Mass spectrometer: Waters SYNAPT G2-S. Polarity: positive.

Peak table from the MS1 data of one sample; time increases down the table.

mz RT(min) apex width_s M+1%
182.774 12.62 1.2e3 24 -
114.075 12.62 1.2e3 11 -
182.719 12.62 1.1e3 16 -
182.638 12.62 1.1e3 10 -
180.438 12.62 9.4e2 8 -
182.837 12.62 9.1e2 9 -
115.653 12.62 9.1e2 19 -
180.512 12.62 8.4e2 14 -
114.115 12.62 8.2e2 11 -
113.975 12.62 8.0e2 10 -
182.142 12.62 8.0e2 9 -
182.574 12.62 7.8e2 10 -
182.688 12.62 7.3e2 38 -
180.530 12.62 7.3e2 8 -
180.484 12.62 7.1e2 13 -
114.178 12.62 7.0e2 7 -
182.673 12.62 6.8e2 9 -
180.498 12.62 6.0e2 7 -
180.580 12.62 5.7e2 10 -
115.904 12.63 9.9e2 16 -
180.396 12.63 9.4e2 13 -
114.055 12.63 8.2e2 15 -
186.154 12.63 7.2e2 9 -
182.587 12.63 6.8e2 9 -
182.748 12.63 6.3e2 10 -
118.342 12.63 6.1e2 17 -
180.455 12.63 5.4e2 8 -
115.610 12.63 5.4e2 14 -
115.946 12.63 5.2e2 9 -
180.646 12.63 5.1e2 11 -
115.679 12.66 1.5e3 15 -
182.664 12.66 1.2e3 22 -
114.030 12.66 8.7e2 13 -
180.549 12.66 8.6e2 7 -
114.183 12.66 8.2e2 15 -
114.010 12.66 6.6e2 17 -
182.760 12.66 6.4e2 15 -
114.168 12.66 5.3e2 25 -
115.753 12.68 1.2e3 9 -
182.607 12.68 1.0e3 8 -
